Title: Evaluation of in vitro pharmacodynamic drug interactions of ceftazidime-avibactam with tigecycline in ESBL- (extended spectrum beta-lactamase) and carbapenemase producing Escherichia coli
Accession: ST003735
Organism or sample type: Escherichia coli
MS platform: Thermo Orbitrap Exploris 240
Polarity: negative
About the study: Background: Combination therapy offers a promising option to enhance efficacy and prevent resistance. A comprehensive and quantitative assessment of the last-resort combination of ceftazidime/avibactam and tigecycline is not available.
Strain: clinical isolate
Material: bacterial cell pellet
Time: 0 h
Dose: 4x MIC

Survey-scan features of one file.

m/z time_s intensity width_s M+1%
163.0401 691 1.1e5 4 -
233.0659 691 7.7e4 7 -
364.0622 692 9.3e4 6 -
363.0559 692 7.1e4 6 -
98.0248 693 3.3e5 10 -
102.0383 693 1.1e5 10 -
184.0019 693 6.9e4 9 -
549.0708 693 6.3e4 4 -
245.1144 693 1.0e5 8 -
218.9424 693 9.8e4 13 -
163.0403 694 2.3e5 4 13
321.0530 694 7.8e4 5 -
165.0195 694 3.9e5 24 -
305.0790 694 3.9e5 5 -
310.0959 694 1.2e5 5 -
327.0610 694 9.6e4 5 -
181.0508 694 8.6e4 6 -
103.0038 694 8.2e4 24 -
91.0554 694 7.4e4 6 -
61.0182 695 2.1e6 4 -
136.8918 695 5.7e5 6 -
119.0171 695 2.5e5 140 -
180.9910 695 1.5e5 7 -
304.9793 696 1.1e5 10 15
237.9530 696 8.9e4 16 -
260.0078 696 6.9e4 10 -
132.0304 696 6.6e5 7 5
135.0405 696 3.1e5 4 -
91.0506 696 2.9e5 7 -
235.9691 696 2.3e5 6 12
145.9827 696 9.3e4 5 -
295.0767 697 5.6e5 7 -
132.9004 697 1.0e5 14 -
311.0508 697 9.5e4 7 -
291.0633 697 8.3e4 7 -
317.0586 697 6.8e4 7 -
356.1721 697 6.1e4 13 -
192.9116 698 1.0e5 16 -
134.8948 698 2.2e6 13 -
136.8918 698 6.6e5 5 -
135.8950 698 2.7e5 12 6
218.0469 698 9.2e4 10 -
240.0289 698 8.8e4 14 -
136.0401 698 7.4e4 3 -
256.0028 698 6.9e4 11 -
236.9530 699 5.5e5 22 3
221.0214 699 5.0e5 11 -
195.9060 699 3.0e5 16 12
251.9847 699 1.8e5 15 -
136.0456 699 1.1e5 2 -
253.9802 699 7.5e4 13 -
61.0182 700 2.1e6 4 -
146.9661 701 5.3e5 4 -
179.0383 703 1.4e5 26 -
155.0019 703 5.3e5 23 -
116.9287 703 5.0e5 27 -
231.0988 704 6.3e5 6 9
345.0110 704 7.6e4 7 13
257.0781 705 1.0e6 6 11
151.0629 705 9.8e4 6 -
210.9318 705 8.3e4 18 -
146.9661 706 9.7e5 4 -
208.9348 706 1.8e5 19 -
117.0195 707 3.0e5 6 -
61.0182 708 2.0e6 3 -
146.9661 709 1.5e6 3 -
188.0567 709 8.9e4 9 -
117.0194 709 6.4e5 3 -
156.9911 709 4.9e5 6 -
155.0019 710 5.0e5 3 -
245.0601 710 6.5e4 16 -
61.0182 711 1.9e6 3 -
106.0412 711 8.5e4 4 -
73.0296 712 1.2e6 4 -
160.0617 712 1.4e5 6 -
146.9661 713 1.8e6 4 -
73.0296 713 1.5e6 2 -
156.9911 713 4.8e5 12 -
174.0410 713 1.4e5 6 -
145.0508 713 1.0e5 10 -
134.8950 714 5.8e5 4 -
117.0362 716 1.7e5 6 11
221.0045 716 9.9e4 11 -
236.9784 716 8.0e4 10 -
61.0182 719 2.1e6 10 -
199.0226 719 1.7e5 8 -
174.9781 719 7.5e4 8 -
217.9449 719 6.8e4 8 -
201.9971 720 1.1e6 8 5
99.0089 720 1.1e6 8 5
257.0281 720 8.7e5 6 8
216.9447 720 6.9e5 8 5
273.0020 720 1.9e5 6 -
316.9658 720 1.3e5 8 -
294.9839 720 1.0e5 7 -
397.0369 720 7.9e4 4 -
146.9661 721 1.6e6 7 -
300.9920 721 1.7e5 7 -
279.0100 721 1.6e5 7 -
106.0412 721 1.5e5 3 -
